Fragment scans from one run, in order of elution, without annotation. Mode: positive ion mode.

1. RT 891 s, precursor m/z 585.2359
mz: 149.096 ab: 7, mz: 213.062 ab: 5, mz: 214.144 ab: 5, mz: 238.120 ab: 6, mz: 261.166 ab: 7, mz: 298.157 ab: 12, mz: 327.174 ab: 4, mz: 338.152 ab: 8,
mz: 355.168 ab: 38, mz: 383.159 ab: 7, mz: 525.176 ab: 5, mz: 526.189 ab: 17, mz: 567.260 ab: 7, mz: 585.239 ab: 100

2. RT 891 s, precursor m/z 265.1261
mz: 159.085 ab: 15, mz: 175.110 ab: 26, mz: 179.053 ab: 32, mz: 187.109 ab: 13, mz: 205.065 ab: 38, mz: 217.141 ab: 76, mz: 219.044 ab: 14, mz: 219.155 ab: 63,
mz: 223.080 ab: 15, mz: 224.038 ab: 44, mz: 229.123 ab: 23, mz: 245.184 ab: 14, mz: 247.119 ab: 100, mz: 247.185 ab: 12

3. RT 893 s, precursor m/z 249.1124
mz: 75.028 ab: 10, mz: 91.056 ab: 4, mz: 129.072 ab: 5, mz: 137.061 ab: 2, mz: 149.061 ab: 6, mz: 155.088 ab: 3, mz: 157.101 ab: 23, mz: 161.098 ab: 2,
mz: 181.071 ab: 5, mz: 185.093 ab: 2, mz: 189.984 ab: 2, mz: 203.109 ab: 6, mz: 207.084 ab: 100, mz: 231.121 ab: 36

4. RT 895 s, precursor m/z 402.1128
mz: 123.114 ab: 3, mz: 169.193 ab: 3, mz: 186.229 ab: 3, mz: 202.105 ab: 3, mz: 216.121 ab: 2, mz: 227.144 ab: 2, mz: 315.079 ab: 100, mz: 317.099 ab: 5,
mz: 331.223 ab: 3, mz: 333.096 ab: 7, mz: 356.082 ab: 6, mz: 361.086 ab: 56, mz: 384.241 ab: 4, mz: 384.275 ab: 6

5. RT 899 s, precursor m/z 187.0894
mz: 97.970 ab: 7, mz: 98.976 ab: 15, mz: 101.965 ab: 7, mz: 113.965 ab: 6, mz: 116.953 ab: 10, mz: 128.951 ab: 55, mz: 140.986 ab: 21, mz: 141.958 ab: 100,
mz: 145.954 ab: 49, mz: 155.107 ab: 16, mz: 169.085 ab: 12, mz: 170.199 ab: 15, mz: 171.084 ab: 12, mz: 171.968 ab: 17

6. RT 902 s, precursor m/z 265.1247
mz: 75.028 ab: 17, mz: 105.035 ab: 14, mz: 145.067 ab: 14, mz: 171.082 ab: 24, mz: 173.012 ab: 12, mz: 175.114 ab: 41, mz: 179.053 ab: 35, mz: 205.069 ab: 67,
mz: 217.141 ab: 100, mz: 219.155 ab: 73, mz: 245.174 ab: 21, mz: 247.121 ab: 63, mz: 247.186 ab: 30, mz: 265.128 ab: 73

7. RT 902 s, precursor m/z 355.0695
mz: 73.048 ab: 2, mz: 123.110 ab: 4, mz: 143.091 ab: 1, mz: 202.114 ab: 7, mz: 266.997 ab: 31, mz: 285.000 ab: 5, mz: 285.198 ab: 4, mz: 291.099 ab: 2,
mz: 301.204 ab: 2, mz: 309.107 ab: 6, mz: 319.140 ab: 3, mz: 327.110 ab: 4, mz: 337.168 ab: 2, mz: 355.073 ab: 100

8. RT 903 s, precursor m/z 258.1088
mz: 90.054 ab: 3, mz: 177.128 ab: 2, mz: 194.161 ab: 8, mz: 195.133 ab: 3, mz: 198.949 ab: 3, mz: 212.169 ab: 3, mz: 222.157 ab: 20, mz: 240.065 ab: 4,
mz: 240.105 ab: 2, mz: 240.138 ab: 2, mz: 240.162 ab: 5, mz: 240.171 ab: 12, mz: 240.187 ab: 2, mz: 258.108 ab: 100

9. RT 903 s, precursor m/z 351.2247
mz: 123.122 ab: 15, mz: 143.092 ab: 16, mz: 184.131 ab: 18, mz: 187.109 ab: 73, mz: 202.108 ab: 95, mz: 216.120 ab: 39, mz: 232.132 ab: 81, mz: 275.057 ab: 22,
mz: 285.182 ab: 23, mz: 302.223 ab: 46, mz: 351.224 ab: 100

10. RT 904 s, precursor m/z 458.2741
mz: 123.119 ab: 5, mz: 162.076 ab: 1, mz: 202.111 ab: 5, mz: 216.122 ab: 11, mz: 218.139 ab: 2, mz: 228.113 ab: 1, mz: 244.157 ab: 9, mz: 258.171 ab: 24,
mz: 284.189 ab: 2, mz: 326.216 ab: 1, mz: 373.220 ab: 1, mz: 440.221 ab: 1, mz: 440.247 ab: 1, mz: 458.278 ab: 100

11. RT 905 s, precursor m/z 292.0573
mz: 143.097 ab: 20, mz: 158.972 ab: 17, mz: 166.052 ab: 44, mz: 188.004 ab: 29, mz: 188.981 ab: 78, mz: 202.115 ab: 30, mz: 203.148 ab: 17, mz: 228.160 ab: 79,
mz: 234.016 ab: 100, mz: 234.164 ab: 23, mz: 246.048 ab: 28, mz: 274.081 ab: 20, mz: 274.117 ab: 25, mz: 274.188 ab: 25

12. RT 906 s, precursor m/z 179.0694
mz: 61.030 ab: 3, mz: 62.033 ab: 1, mz: 63.033 ab: 2, mz: 89.058 ab: 3, mz: 89.063 ab: 1, mz: 91.067 ab: 6, mz: 105.032 ab: 2, mz: 119.091 ab: 1,
mz: 121.065 ab: 1, mz: 123.000 ab: 2, mz: 133.067 ab: 2, mz: 161.058 ab: 100, mz: 161.090 ab: 6, mz: 179.070 ab: 15

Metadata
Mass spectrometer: TripleTOF 5600
This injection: method: TripleTOF 5600+ positive, Phenyl-Hexyl nanoLC; run type: pooled QC
Title: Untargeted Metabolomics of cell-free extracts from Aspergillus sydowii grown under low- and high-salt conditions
